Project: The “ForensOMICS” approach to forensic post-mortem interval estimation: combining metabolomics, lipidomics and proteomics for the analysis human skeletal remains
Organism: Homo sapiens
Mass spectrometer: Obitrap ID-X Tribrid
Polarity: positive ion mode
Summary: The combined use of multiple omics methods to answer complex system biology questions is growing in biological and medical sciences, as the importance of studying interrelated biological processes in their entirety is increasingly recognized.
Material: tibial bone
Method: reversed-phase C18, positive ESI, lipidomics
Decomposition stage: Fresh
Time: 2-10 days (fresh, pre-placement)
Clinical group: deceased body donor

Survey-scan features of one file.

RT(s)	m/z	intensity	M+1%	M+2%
829	927.728	1.8e6	-	-
829	865.597	1.7e6	-	-
829	672.527	1.7e6	42	-
829	658.477	1.7e6	-	-
829	820.667	1.7e6	56	-
829	534.054	1.7e6	-	-
829	893.724	1.6e6	-	-
829	832.704	1.6e6	-	-
829	988.782	1.6e6	84	-
829	955.761	1.6e6	-	-
829	684.564	1.5e6	-	-
829	1185.852	1.5e6	-	-
829	452.360	1.5e6	-	-
829	781.676	1.5e6	-	-
829	772.617	1.5e6	70	-
829	728.590	1.4e6	-	-
829	827.714	1.4e6	-	-
829	953.744	1.4e6	87	-
829	788.611	1.4e6	54	-
829	764.678	1.4e6	-	-
829	942.739	1.4e6	-	-
829	838.678	1.4e6	69	-
829	957.793	1.4e6	-	-
829	874.711	1.4e6	77	-
829	951.727	1.3e6	-	-
829	738.626	1.3e6	-	-
829	594.447	1.3e6	-	-
829	929.838	1.3e6	-	-
829	766.694	1.3e6	42	-
829	610.542	1.3e6	-	-
829	981.818	1.3e6	-	-
829	927.817	1.2e6	-	-
829	756.634	1.2e6	-	-
829	1006.830	1.2e6	-	-
829	577.521	1.2e6	-	-
829	585.442	1.2e6	-	-
829	1184.847	1.2e6	-	-
829	532.386	1.2e6	-	-
829	576.412	1.2e6	-	-
829	640.538	1.2e6	-	-
829	563.070	1.2e6	-	-
829	887.611	1.2e6	62	-
829	363.312	1.2e6	-	-
829	867.708	1.2e6	-	-
829	923.639	1.2e6	85	-
829	790.694	1.1e6	-	-
829	935.734	1.1e6	-	-
829	744.586	1.0e6	-	-
829	864.627	1.0e6	-	-
829	483.377	1.0e6	-	-
829	865.694	1.0e6	-	-
829	860.774	1.0e6	-	-
829	806.689	1.0e6	-	-
829	843.710	1.0e6	-	-
829	832.635	9.8e5	-	-
829	925.711	9.6e5	-	-
829	598.454	9.6e5	-	-
829	968.170	9.6e5	-	-
829	969.738	9.4e5	-	-
829	804.569	9.4e5	-	-
829	801.688	9.4e5	-	-
829	960.751	9.3e5	-	-
829	959.812	9.3e5	-	-
829	740.640	9.2e5	-	-
829	760.580	9.0e5	-	-
829	841.694	9.0e5	-	-
829	829.727	9.0e5	-	-
829	807.655	9.0e5	-	-
829	946.156	8.7e5	-	-
829	776.642	8.7e5	-	-
829	650.646	8.5e5	-	-
829	770.651	8.4e5	55	-
829	421.355	8.1e5	-	-
829	620.439	8.1e5	-	-
829	452.324	8.1e5	-	-
829	842.691	8.1e5	-	-
829	990.839	8.1e5	-	-
829	554.428	8.0e5	-	-
829	884.736	7.8e5	-	-
829	985.901	7.5e5	-	-
829	984.897	7.4e5	-	-
829	738.663	6.9e5	-	-
829	787.671	1.6e6	56	-
829	648.631	8.9e5	-	-
830	960.896	2.9e6	60	25
832	911.806	1.8e6	59	-
832	958.882	2.4e6	74	-
832	880.834	1.2e6	75	-
833	918.813	3.0e6	-	-
833	924.788	2.8e6	47	-
833	949.791	2.1e6	-	-
833	864.766	1.7e6	-	-
833	876.729	1.3e6	-	-
833	939.768	1.3e6	83	-
833	851.716	1.0e6	-	-
833	936.749	9.9e5	-	-
833	959.812	9.0e5	-	-
833	1053.774	8.1e5	-	-
833	935.734	8.0e5	-	-
833	878.644	7.0e5	-	-
